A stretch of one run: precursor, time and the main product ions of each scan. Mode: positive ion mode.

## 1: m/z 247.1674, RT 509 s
107.964 5,
124.054 14,
124.085 100,
160.907 8,
165.112 14,
189.101 10,
206.138 26

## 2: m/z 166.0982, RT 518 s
124.092 18,
166.097 100

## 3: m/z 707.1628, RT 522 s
203.131 78,
227.025 92,
281.135 64,
284.835 75,
287.001 59,
298.929 61,
346.908 44,
357.068 45,
370.808 92,
371.097 34,
373.105 78,
383.300 39,
400.457 73,
446.129 67,
448.104 100,
480.761 56,
541.268 69,
589.483 33,
639.083 69,
659.479 48,
682.433 83,
705.343 61

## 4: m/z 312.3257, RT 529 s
93.070 55,
102.086 68,
270.257 60,
270.278 100,
271.279 32

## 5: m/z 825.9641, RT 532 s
87.049 31,
159.146 24,
178.158 16,
236.908 23,
245.902 16,
282.826 25,
309.229 18,
319.937 25,
333.829 29,
337.906 16,
339.864 19,
422.879 22,
442.303 22,
469.938 16,
490.984 18,
581.920 16,
675.305 19,
695.334 17,
695.916 22,
822.031 16,
822.096 19,
825.967 100

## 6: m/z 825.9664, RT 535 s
115.075 12,
233.180 21,
240.942 16,
245.889 17,
255.971 13,
263.084 10,
298.183 14,
447.258 10,
451.412 10,
459.421 17,
469.891 13,
470.921 10,
482.787 11,
487.660 15,
488.463 14,
523.456 10,
541.395 11,
693.963 19,
694.963 11,
759.994 11,
783.191 16,
825.958 100

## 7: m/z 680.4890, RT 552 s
97.065 11,
251.044 12,
327.076 22,
383.146 18,
439.200 31,
440.208 17,
495.213 7,
495.262 53,
496.272 11,
551.327 26,
552.251 10,
552.314 11,
607.381 26,
608.390 25,
631.349 8,
632.416 8,
663.456 100,
664.460 44,
677.350 10,
677.383 9,
677.422 8,
678.407 12

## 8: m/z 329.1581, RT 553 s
162.906 49,
230.875 32,
266.069 79,
270.254 100,
283.148 62

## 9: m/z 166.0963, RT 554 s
124.087 26,
166.096 100

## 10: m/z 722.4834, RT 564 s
87.042 12,
382.939 11,
383.138 22,
439.090 12,
439.169 13,
439.209 17,
440.215 18,
495.262 33,
496.262 36,
520.697 9,
551.323 23,
552.338 9,
553.336 11,
607.368 12,
608.278 10,
608.392 9,
663.343 14,
663.451 100,
664.449 32,
665.448 12,
685.405 14,
685.475 10

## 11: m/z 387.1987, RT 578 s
211.050 34,
327.319 11,
341.169 12,
361.177 5,
385.164 16,
385.198 10,
385.257 14,
387.202 100

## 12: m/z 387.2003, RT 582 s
162.103 22,
209.076 7,
216.245 6,
219.038 7,
326.934 5,
345.214 24,
348.023 16,
363.803 20,
385.110 25,
385.195 15,
385.278 28,
387.201 100

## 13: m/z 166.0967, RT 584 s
124.087 9,
166.097 100

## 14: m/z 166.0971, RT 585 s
124.087 12,
166.097 100

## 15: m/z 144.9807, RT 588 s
103.956 59,
121.965 100,
122.086 5

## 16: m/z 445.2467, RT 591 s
107.966 67,
180.877 56,
206.882 82,
278.826 68,
298.221 75,
313.159 53,
319.850 51,
399.234 46,
400.233 65,
443.305 100

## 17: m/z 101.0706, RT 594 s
100.112 9,
101.071 100,
101.142 5,
101.310 2,
101.380 3

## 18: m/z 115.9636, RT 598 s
74.934 11,
115.965 100

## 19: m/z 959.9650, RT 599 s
344.888 3,
362.926 6,
453.727 4,
454.236 3,
464.852 3,
495.948 3,
626.601 2,
766.685 6,
808.739 3,
869.039 1,
891.372 2,
917.693 4,
957.988 5,
959.959 100

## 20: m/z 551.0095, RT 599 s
115.960 100,
117.971 34,
133.972 98,
168.940 31,
229.912 35,
229.934 44,
248.908 47,
250.908 42,
320.917 31,
321.924 55,
375.977 32,
385.446 48,
404.982 31,
411.938 31,
452.011 33,
509.981 40,
526.999 70,
527.990 32,
528.981 38,
535.754 40,
537.019 44,
545.972 36

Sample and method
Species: Staphylococcus aureus
Mass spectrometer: maXis
Preparation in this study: Extraction with 50/50 ethyl acetate/methanol, cleanup on Oasis HLB SPE cartridges (30 mg), LC-MS/MS on a maXis instrument.
Material: bacterial isolate extract
Extract: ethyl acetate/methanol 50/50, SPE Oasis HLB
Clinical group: atopic dermatitis
Title: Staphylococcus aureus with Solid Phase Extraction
